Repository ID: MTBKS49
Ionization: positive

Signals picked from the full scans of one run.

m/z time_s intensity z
438.057 59 2.6e2 1
198.042 59 2.6e2 -
244.092 59 2.5e2 -
557.118 59 2.4e2 1
197.049 59 2.4e2 -
795.150 59 2.1e2 1
818.125 59 2.0e2 -
146.064 59 2.9e2 -
803.162 59 2.3e2 -
834.099 59 2.2e2 1
954.981 59 2.1e2 1
460.026 59 2.1e2 -
968.987 61 6.0e2 1
836.097 61 5.1e2 1
954.971 61 2.4e2 -
686.008 62 2.0e2 -
493.976 62 3.2e2 1
382.978 70 2.0e2 -
324.969 70 7.1e2 1
231.975 70 2.6e2 -
396.991 71 2.8e2 1
143.959 76 3.5e2 1
479.961 78 5.3e2 1
118.085 78 5.0e2 1
718.033 78 3.4e2 1
130.086 78 2.7e2 -
348.071 78 2.5e2 -
182.030 78 2.5e2 -
344.082 78 2.5e2 -
356.154 78 2.1e2 -
704.021 78 2.0e2 -
184.986 82 2.1e2 -
150.058 84 3.3e2 1
179.048 86 4.0e2 -
309.092 87 9.0e2 -
310.086 87 5.1e2 -
308.077 87 2.8e3 -
340.081 87 2.2e2 -
745.144 88 2.2e2 1
289.980 89 3.0e2 1
482.108 89 2.3e2 1
438.981 90 2.3e2 -
440.979 91 1.1e3 1
437.973 91 3.2e2 -
393.984 91 3.0e2 1
129.018 91 3.2e2 -
686.005 92 1.5e3 1
690.001 92 2.5e2 -
682.998 92 4.7e2 1
443.990 92 2.9e2 -
130.040 93 2.1e2 -
931.029 94 9.9e2 1
396.053 94 5.3e2 1
928.023 94 3.4e2 1
935.026 94 2.5e2 1
196.041 94 1.9e3 -
851.074 94 3.4e2 1
197.047 94 3.0e2 -
358.094 95 1.9e3 1
795.153 95 4.1e2 1
198.041 95 3.2e2 1
438.057 95 2.2e2 -
132.048 95 2.0e2 -
146.063 96 4.0e2 -
414.018 96 2.9e2 -
476.010 96 2.3e2 1
493.974 97 1.5e3 1
491.976 97 4.4e2 1
497.969 97 2.3e2 -
968.987 98 3.4e2 1
411.009 98 3.1e2 -
732.049 98 2.3e2 1
639.035 98 2.2e2 1
213.964 102 4.9e2 1
256.977 102 3.2e2 -
254.989 102 4.6e2 -
277.031 102 2.4e2 -
143.959 104 3.4e2 -
332.131 107 7.2e2 -
213.974 109 2.0e2 -
217.972 110 4.4e2 -
215.978 111 8.6e2 -
307.076 111 6.0e2 2
171.989 111 4.7e2 1
407.998 111 3.9e2 1
182.080 111 3.9e2 1
101.022 111 3.7e2 1
613.160 111 3.0e2 1
292.978 111 3.6e2 -
289.972 111 3.0e2 -
268.104 116 3.2e2 -
121.063 116 5.0e2 1
507.991 117 6.6e2 1
210.062 117 2.8e2 -
372.116 117 2.1e2 -
160.080 118 2.4e2 -
132.098 120 8.3e2 -
184.986 126 2.2e2 -
180.087 127 3.1e2 -
342.139 127 2.8e2 1
145.956 129 2.4e2 -
142.001 130 1.0e3 1
338.928 130 4.8e2 -
243.933 130 4.6e2 1
340.926 130 2.6e2 -
386.930 130 2.0e2 -
384.934 130 3.6e2 -
112.015 130 3.1e2 -
538.127 135 8.5e2 1
146.062 137 5.0e2 -
439.065 138 2.4e2 -
522.006 140 2.6e2 1
226.069 141 4.8e2 -
210.075 142 3.1e2 -
120.076 149 9.4e2 -
167.089 149 3.2e2 -
240.049 150 3.1e2 -
385.104 151 9.0e2 1
520.982 151 7.3e2 1
223.052 151 5.9e2 1
517.975 151 2.8e2 -
518.982 151 2.0e2 1
146.060 151 5.2e2 -
384.112 155 3.7e2 -
433.027 155 2.3e2 1
178.089 156 2.8e2 -
433.126 160 2.0e2 1
220.082 167 4.3e2 -
536.021 167 1.2e3 1
400.143 167 9.4e2 1
238.091 167 9.2e2 1
188.108 167 6.6e2 1
534.023 167 3.4e2 1
294.013 167 3.1e2 -
456.064 167 2.9e2 -
453.057 167 2.5e2 -
1015.127 167 2.1e2 1
896.133 167 2.0e2 1
192.138 168 8.4e2 1
335.110 171 3.0e2 1
319.134 171 3.0e2 -
437.021 175 7.2e2 -
287.999 175 4.9e2 1
439.016 175 3.5e2 -
434.015 175 2.2e2 -
285.987 175 2.0e2 -
115.964 178 3.5e2 -
773.217 180 2.3e2 1
485.118 180 8.4e2 1
477.978 183 1.6e3 1
324.091 183 4.7e2 -
342.103 183 4.3e2 1
180.050 183 4.0e2 1
162.041 183 2.8e2 -
481.973 183 2.7e2 1
395.015 183 2.4e2 -
475.981 183 2.0e2 1
802.127 184 4.4e2 1
381.068 185 2.1e2 -
206.101 189 4.0e2 -
413.139 189 2.4e2 -
100.508 194 3.0e2 -
550.036 196 1.5e3 -
552.033 196 8.4e2 1
234.097 196 4.8e2 1
1043.154 197 9.1e2 1
963.194 197 4.2e2 1
548.038 197 4.1e2 1
308.029 197 3.8e2 -
470.079 197 3.4e2 -
798.133 197 2.7e2 1
467.071 197 2.4e2 -
1041.148 197 2.0e2 -
907.274 197 2.9e3 1
987.231 197 6.4e2 1
501.195 197 2.5e2 -
801.142 197 2.3e2 1
745.220 197 2.0e2 -
414.146 198 4.9e3 -
415.163 198 1.9e3 -
202.116 198 1.5e3 -
253.107 198 1.3e3 -
381.136 198 1.3e3 1
416.159 198 1.2e3 1
254.103 198 9.6e2 -
184.113 198 6.9e2 -
494.117 198 5.2e2 -
203.127 198 5.2e2 -
252.573 198 3.7e2 -
185.121 198 3.6e2 -
138.127 198 2.7e2 1
252.489 198 2.1e2 -
862.225 199 1.3e3 1
204.123 199 2.5e2 -
543.219 199 2.1e2 1
207.055 199 1.2e3 -
998.103 199 4.4e2 1
623.177 199 4.2e2 1
369.109 200 8.1e2 1
498.167 200 3.9e2 1
208.063 200 2.4e2 -
259.124 200 2.0e2 -
130.063 201 7.5e2 1
504.987 201 6.1e2 1
805.077 201 2.1e2 -
249.085 205 2.7e2 -
193.049 209 2.9e2 1
757.219 210 4.0e3 1
611.160 210 1.1e3 1
449.106 210 8.1e2 1
813.142 210 2.2e2 -
143.959 216 2.5e2 -
795.145 220 2.1e2 -
742.222 221 9.8e3 1
887.284 221 1.0e3 1
769.180 221 9.9e2 2
1535.372 221 4.7e2 -
843.156 221 2.9e2 1
1481.446 221 2.6e2 1
287.055 221 2.5e2 -
794.138 221 2.0e2 -
579.172 221 2.0e2 1
595.158 221 7.7e3 -
433.103 221 4.2e3 -
596.169 221 3.1e3 1
1537.369 221 1.6e3 1
434.115 221 1.5e3 1
797.146 221 8.6e2 1
763.210 221 7.8e2 1
779.183 221 6.7e2 1
1229.255 221 3.9e2 1
1503.436 221 2.2e2 -
287.052 221 2.0e2 -
651.086 222 3.5e2 -
530.059 222 3.3e2 1
479.993 224 3.8e2 -
207.063 226 6.3e2 1
225.073 226 2.2e2 -
660.314 227 6.3e2 1
330.029 229 6.1e2 1
600.292 229 3.6e2 1
160.075 232 4.4e2 1
534.997 232 3.9e2 -
399.120 232 3.4e2 -
237.067 232 2.4e2 -
536.991 232 2.0e2 -
625.179 233 3.1e2 -
612.166 235 3.8e3 1
449.104 235 1.6e3 1
639.113 235 5.5e2 2
1277.241 235 4.7e2 1
713.087 235 3.3e2 1
664.076 235 2.2e2 1
505.026 235 2.0e2 1
660.314 237 7.4e2 1
661.312 237 2.9e2 1
303.045 242 1.8e3 1
581.150 242 1.4e3 1
627.153 242 4.7e3 1
465.100 242 1.2e3 1
581.149 242 1.1e3 1
683.076 242 9.3e2 1
381.031 242 4.8e2 1
1309.230 242 4.7e2 1
649.139 242 3.5e2 1
680.071 242 2.8e2 -
681.074 242 2.4e2 -
757.222 243 2.4e2 1
382.143 245 3.3e2 1
172.095 246 3.0e2 -
354.116 246 2.1e2 1
489.031 251 2.5e2 -
235.628 252 4.6e2 -
918.135 252 3.3e2 1
235.549 252 2.8e2 -
1054.190 252 2.7e2 1
237.187 252 1.9e2 -
596.168 252 7.6e3 1
1245.247 252 1.7e3 1
434.115 252 1.0e3 1
623.119 252 9.6e2 2
596.727 252 4.2e2 -
595.747 252 4.1e2 -
1839.411 252 3.5e2 1
596.913 252 3.1e2 -
648.080 252 2.8e2 1
1243.249 252 2.8e2 1
287.055 252 2.3e2 -
1083.198 252 2.2e2 1
697.092 253 4.1e2 1
973.212 253 2.7e2 1
617.150 253 2.8e2 -
565.155 254 4.7e2 1
1099.189 254 4.7e2 -
1101.189 254 2.4e2 1
450.110 255 9.3e2 1
546.054 255 3.8e2 1
692.112 255 2.7e2 -
587.081 255 2.3e2 1
1275.263 256 4.6e2 1
1129.199 256 2.6e2 1
626.181 256 4.8e3 1
463.119 256 1.5e3 1
1305.272 256 6.4e2 1
653.129 256 5.3e2 2
727.104 256 3.8e2 1
647.161 256 3.8e2 -
1271.333 256 2.6e2 -
663.134 256 2.5e2 -
678.090 256 2.0e2 1
741.224 258 4.6e2 1
1291.253 259 2.9e2 1
544.264 259 1.3e3 1
1277.239 259 1.2e3 1
633.144 259 6.0e2 1
664.076 259 3.3e2 -
649.118 259 3.1e2 1
665.080 259 3.1e2 -
611.156 260 5.1e3 1
449.103 260 2.2e3 1
667.080 260 1.1e3 1
288.055 260 6.9e2 1
381.030 260 6.1e2 1
953.130 260 2.9e2 1
1275.239 260 2.3e2 1
514.253 261 1.5e3 1
515.255 261 3.8e2 1
160.043 265 2.2e2 -
383.140 265 1.2e3 1
365.115 265 2.1e2 -
160.074 268 2.3e2 1
534.998 268 2.0e2 -
531.061 272 2.2e2 -
363.140 272 2.3e2 -
579.138 273 1.0e4 -
580.170 273 7.8e3 1
433.092 273 6.1e3 -
434.115 273 3.2e3 1
1791.430 273 1.1e3 1
1213.259 273 9.5e2 1
579.872 273 7.0e2 -
1067.202 273 6.3e2 1
725.228 273 5.9e2 1
287.053 273 5.0e2 1
1179.322 273 4.8e2 1
579.745 273 4.7e2 -
347.165 273 4.0e2 1
580.710 273 3.4e2 -
921.142 273 3.2e2 1
433.719 273 3.2e2 -
434.611 273 2.9e2 -
581.390 273 2.5e2 -
433.612 273 2.4e2 -
1211.255 273 2.3e2 1
1157.343 273 2.2e2 1
1064.193 273 2.0e2 1
601.156 273 3.5e2 1
617.131 273 3.0e2 -
676.118 274 7.0e2 1
681.099 274 3.0e2 -
717.146 274 2.5e2 -
674.113 274 1.9e2 1
530.058 274 7.3e2 1
571.087 274 2.8e2 -
468.248 275 3.4e2 1
609.176 277 6.0e3 1
463.118 277 2.5e3 1
706.125 277 3.0e2 -
560.069 278 3.7e2 1
438.233 279 2.4e3 1
558.281 281 4.8e2 1
498.257 281 1.8e3 1
528.269 283 9.6e2 1
346.998 283 3.7e2 -
348.993 283 2.0e2 -
355.115 285 3.4e2 1
563.069 285 2.1e2 1
468.245 285 1.7e3 1
903.152 289 3.2e2 -
319.025 289 3.1e2 -
395.036 289 2.0e2 -
737.085 290 2.4e3 1
1077.169 290 8.8e2 1
340.076 290 6.6e2 -
225.074 290 6.1e2 1
397.010 290 4.0e2 -
735.087 290 3.7e2 1
341.083 290 3.4e2 1
175.038 290 3.3e2 1
396.037 290 3.2e2 -
363.066 290 2.7e2 -
1075.166 290 2.4e2 1
207.487 290 2.4e2 -
1417.254 290 2.3e2 1
703.146 290 2.3e2 -
379.041 290 2.1e2 -
208.068 290 7.4e2 -
394.040 290 7.2e2 -
353.015 290 4.5e2 1
438.030 290 4.4e2 -
